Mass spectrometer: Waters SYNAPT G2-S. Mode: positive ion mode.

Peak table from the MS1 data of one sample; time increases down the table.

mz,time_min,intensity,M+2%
814.247,20.28,7.6e2,-
241.228,20.28,4.2e2,-
237.051,20.28,5.8e2,-
364.175,20.29,5.5e2,-
338.089,20.29,4.6e2,-
840.746,20.29,4.0e2,-
322.167,20.29,7.7e2,-
178.056,20.29,5.8e2,-
836.727,20.29,5.0e2,-
921.271,20.29,4.2e2,-
1079.303,20.29,3.9e2,-
823.712,20.29,3.8e2,-
920.279,20.30,5.9e2,-
425.132,20.30,4.5e2,-
298.168,20.31,6.4e2,-
656.210,20.31,5.9e2,-
921.280,20.31,4.2e2,-
231.100,20.32,7.0e2,-
813.247,20.32,6.3e2,-
238.018,20.32,4.5e2,-
947.269,20.32,4.5e2,-
206.134,20.32,4.3e2,-
920.266,20.34,4.7e2,-
351.096,20.34,4.0e2,-
948.272,20.34,6.1e2,-
161.049,20.34,4.7e2,-
786.749,20.34,3.9e2,-
919.284,20.37,5.8e2,-
132.015,20.39,6.5e2,-
848.734,20.39,5.8e2,-
137.005,20.41,5.6e2,-
317.075,20.42,5.3e2,-
822.712,20.44,6.1e2,-
389.115,20.46,5.0e2,-
275.039,20.46,7.9e2,-
285.323,20.46,5.0e2,-
371.312,20.46,4.8e2,-
1080.304,20.46,4.7e2,-
142.035,20.46,4.2e2,-
147.043,20.47,4.6e2,-
170.124,20.47,4.4e2,-
947.764,20.47,4.1e2,-
551.606,20.48,7.8e2,-
796.701,20.48,4.6e2,-
850.744,20.49,4.8e2,-
814.251,20.51,4.2e2,-
338.084,20.51,4.9e2,-
1053.307,20.51,3.9e2,-
834.709,20.51,3.8e2,-
947.778,20.52,4.3e2,-
874.743,20.52,4.0e2,-
118.001,20.53,5.8e2,-
974.280,20.53,4.1e2,-
256.129,20.53,4.0e2,-
259.102,20.54,4.4e2,-
851.751,20.54,4.1e2,-
347.168,20.54,4.0e2,-
840.742,20.58,4.1e2,-
1080.310,20.61,4.8e2,-
794.689,20.61,4.7e2,-
363.190,20.63,4.8e2,-
364.179,20.65,3.8e2,-
425.132,20.65,5.2e2,-
814.245,20.65,5.1e2,-
808.699,20.65,5.0e2,-
317.076,20.65,4.5e2,-
329.303,20.65,4.3e2,-
919.282,20.66,6.5e2,-
876.756,20.66,5.0e2,-
1106.807,20.66,4.5e2,-
868.280,20.68,4.0e2,-
866.268,20.68,7.9e2,-
298.168,20.68,6.4e2,-
192.070,20.70,5.5e2,-
279.126,20.70,5.3e2,-
87.091,20.70,4.9e2,-
250.072,20.70,4.4e2,-
62.990,20.70,5.8e2,-
169.140,20.70,4.7e2,-
351.099,20.70,4.3e2,-
839.749,20.70,6.4e2,-
824.731,20.70,5.6e2,-
250.069,20.70,4.9e2,-
945.780,20.70,4.8e2,-
120.010,20.70,4.6e2,-
238.018,20.70,4.0e2,-
796.695,20.71,3.9e2,-
473.377,20.71,6.6e2,-
946.784,20.71,6.3e2,-
656.215,20.71,5.6e2,-
136.011,20.73,7.9e2,-
836.731,20.73,4.3e2,-
848.725,20.74,5.1e2,-
233.078,20.74,4.3e2,-
147.157,20.75,5.2e2,-
354.155,20.75,4.0e2,-
920.282,20.75,7.8e2,-
111.091,20.75,6.0e2,-
813.248,20.75,4.7e2,-
293.040,20.75,4.7e2,-
